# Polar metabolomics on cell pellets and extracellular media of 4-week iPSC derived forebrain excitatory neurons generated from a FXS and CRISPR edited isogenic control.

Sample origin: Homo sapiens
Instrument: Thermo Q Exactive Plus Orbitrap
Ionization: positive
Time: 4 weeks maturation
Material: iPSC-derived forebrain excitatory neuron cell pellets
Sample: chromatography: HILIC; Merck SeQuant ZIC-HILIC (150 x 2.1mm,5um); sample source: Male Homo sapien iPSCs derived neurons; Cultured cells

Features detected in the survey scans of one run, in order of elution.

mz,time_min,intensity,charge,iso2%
298.059,9.55,4.5e4,-,-
319.072,9.58,4.4e5,-,-
172.144,9.58,2.3e5,-,-
190.108,9.58,1.9e5,-,-
134.027,9.58,1.8e5,-,-
165.068,9.58,5.4e4,-,-
133.101,9.58,5.0e4,-,-
115.089,9.58,4.8e4,-,-
320.021,9.60,1.3e5,-,-
461.918,9.60,1.2e5,-,-
262.140,9.60,7.1e4,-,-
318.130,9.60,5.5e4,-,-
253.023,9.60,5.3e4,-,-
192.138,9.60,4.0e4,-,-
447.068,9.62,3.8e5,-,-
389.132,9.62,1.9e5,-,-
278.994,9.62,8.1e4,-,-
160.043,9.62,7.4e4,-,-
430.861,9.62,6.2e4,-,-
243.027,9.62,6.0e4,-,-
310.095,9.62,5.6e4,-,-
209.033,9.62,5.6e4,-,-
188.092,9.62,5.3e4,-,-
201.160,9.62,4.4e4,-,-
324.059,9.65,3.4e5,-,-
245.057,9.65,1.5e5,-,-
293.098,9.65,1.1e5,-,-
357.170,9.65,9.4e4,-,-
498.809,9.65,7.1e4,-,-
376.971,9.65,6.0e4,-,-
112.040,9.65,5.9e4,-,-
170.093,9.65,5.4e4,-,-
254.175,9.65,4.2e4,-,-
96.081,9.67,7.3e5,-,-
243.074,9.67,1.6e5,-,-
104.101,9.67,1.6e5,-,-
104.113,9.67,1.3e5,-,-
219.005,9.67,1.2e5,-,-
283.122,9.67,8.0e4,-,-
71.069,9.67,6.8e4,-,-
129.055,9.67,6.2e4,-,-
148.087,9.67,5.2e4,-,-
87.092,9.70,8.8e5,-,-
199.108,9.70,1.7e5,-,-
104.097,9.70,1.5e5,-,-
104.115,9.70,1.4e5,-,-
170.118,9.70,1.0e5,-,-
126.128,9.70,6.7e4,-,-
189.123,9.70,5.9e4,-,-
164.092,9.70,5.8e4,-,-
146.118,9.70,3.8e4,-,-
104.110,9.72,4.1e5,-,-
358.876,9.72,1.3e5,-,-
205.082,9.72,8.1e4,-,-
562.155,9.72,7.4e4,-,-
301.147,9.72,7.0e4,-,-
150.058,9.72,5.5e4,-,-
269.169,9.72,4.9e4,-,-
418.843,9.72,4.8e4,-,-
74.061,9.74,8.3e5,-,-
461.188,9.74,1.5e5,-,-
311.269,9.74,5.0e4,-,-
173.092,9.77,6.3e4,-,-
132.077,9.79,9.4e5,-,-
220.009,9.79,4.5e5,-,-
405.009,9.79,3.9e5,1,-
584.089,9.79,1.5e5,-,-
553.061,9.79,1.1e5,-,-
181.001,9.79,9.9e4,-,-
395.048,9.79,8.1e4,-,-
178.086,9.79,7.2e4,-,-
429.279,9.79,6.1e4,-,-
355.971,9.79,6.1e4,-,-
209.139,9.79,5.6e4,-,-
224.120,9.79,3.9e4,-,-
213.123,9.82,1.1e5,-,-
105.045,9.82,9.8e4,-,-
705.023,9.82,7.2e4,-,-
97.085,9.82,5.6e4,-,-
435.937,9.82,5.1e4,-,-
529.970,9.84,4.9e5,1,18
570.999,9.84,4.0e5,1,21
422.036,9.84,1.6e5,-,-
725.926,9.84,1.3e5,-,-
209.165,9.84,7.0e4,-,-
216.123,9.84,4.4e4,-,-
139.098,9.86,1.8e5,-,-
567.970,9.86,1.0e5,-,-
589.044,9.86,7.2e4,-,-
215.094,9.86,5.8e4,-,-
159.100,9.86,5.2e4,-,-
134.071,9.86,5.1e4,-,-
141.051,9.86,5.0e4,-,-
75.094,9.86,4.5e4,-,-
144.048,9.89,8.1e5,1,-
627.949,9.89,2.0e5,-,-
94.066,9.89,1.6e5,-,-
163.098,9.89,1.3e5,-,-
305.116,9.89,8.1e4,-,-
212.087,9.89,7.5e4,-,-
150.091,9.89,5.1e4,-,-
187.144,9.91,4.4e4,-,-
280.162,9.91,4.4e4,-,-
366.097,9.94,4.2e5,-,-
529.986,9.94,2.4e5,-,-
191.066,9.94,2.1e5,-,-
364.171,9.94,1.6e5,-,-
174.113,9.94,5.5e4,-,-
296.030,9.94,5.5e4,-,-
83.061,9.96,7.3e5,-,-
70.066,9.96,6.3e5,-,-
291.130,9.96,3.9e5,-,-
295.661,9.96,6.4e4,-,-
167.090,9.96,6.4e4,-,-
186.961,9.96,4.0e4,-,-
135.117,9.96,4.0e4,-,-
319.113,9.99,2.3e5,-,-
212.085,9.99,7.6e4,-,-
228.171,9.99,6.5e4,-,-
300.892,9.99,5.6e4,-,-
223.169,9.99,5.3e4,-,-
132.077,10.01,8.8e5,-,-
123.092,10.01,6.1e4,-,-
253.023,10.01,4.5e4,-,-
87.092,10.03,9.7e5,-,-
137.059,10.03,1.0e5,-,-
152.107,10.03,5.8e4,-,-
84.064,10.03,4.8e4,-,-
186.197,10.03,4.8e4,-,-
84.046,10.03,4.1e4,-,-
705.939,10.06,3.2e5,-,-
137.065,10.06,2.3e5,-,-
261.037,10.06,1.6e5,-,-
705.796,10.06,1.6e5,-,-
414.162,10.06,1.0e5,-,-
283.019,10.06,8.1e4,-,-
122.097,10.06,6.2e4,-,-
130.123,10.06,6.1e4,-,-
446.117,10.06,4.9e4,-,-
128.144,10.06,4.7e4,-,-
203.184,10.06,4.6e4,-,-
237.196,10.08,8.6e4,-,-
127.039,10.08,6.4e4,-,-
188.129,10.08,6.0e4,-,-
365.207,10.08,5.6e4,-,-
184.133,10.08,5.6e4,-,-
618.074,10.11,4.5e5,-,-
706.512,10.11,2.3e5,-,-
221.150,10.11,1.0e5,-,-
744.082,10.11,7.3e4,-,-
209.139,10.11,5.6e4,-,-
167.154,10.11,5.0e4,-,-
345.087,10.11,3.9e4,-,-
706.368,10.13,3.4e5,-,-
823.594,10.13,1.8e5,3,-
185.056,10.13,8.2e4,-,-
523.021,10.13,8.2e4,-,-
191.180,10.13,5.8e4,-,-
85.029,10.13,5.7e4,-,-
157.061,10.13,5.5e4,-,-
90.092,10.15,1.1e6,-,-
427.095,10.15,6.2e5,1,13
617.948,10.15,5.6e5,-,-
431.103,10.15,2.7e5,-,-
706.655,10.15,1.9e5,-,-
404.203,10.15,1.3e5,-,-
449.077,10.15,1.1e5,-,-
363.151,10.15,8.7e4,-,-
393.709,10.15,8.1e4,-,-
425.044,10.15,7.4e4,-,-
81.616,10.15,4.4e4,-,-
263.087,10.18,7.6e5,1,-
158.045,10.18,6.4e5,-,-
269.077,10.18,4.5e5,1,-
618.199,10.18,4.3e5,-,-
706.226,10.18,3.8e5,-,-
241.082,10.18,3.8e5,-,-
349.062,10.18,2.1e5,-,-
245.077,10.18,1.9e5,-,-
88.040,10.18,1.8e5,-,-
823.428,10.18,1.7e5,2,-
475.204,10.18,1.5e5,-,-
392.166,10.18,1.4e5,-,-
618.449,10.18,1.4e5,-,-
653.153,10.18,1.1e5,-,-
378.187,10.18,1.1e5,-,-
76.274,10.18,1.0e5,-,-
70.130,10.18,8.7e4,-,-
436.193,10.18,5.4e4,-,-
189.123,10.18,4.7e4,-,-
100.113,10.20,1.0e6,-,-
706.082,10.20,4.8e5,-,-
617.823,10.20,4.4e5,-,-
420.161,10.20,2.5e5,1,-
277.103,10.20,2.2e5,-,-
609.189,10.20,1.9e5,-,-
617.697,10.20,1.9e5,-,-
408.161,10.20,1.7e5,-,-
136.040,10.20,1.4e5,-,-
195.077,10.20,1.0e5,-,-
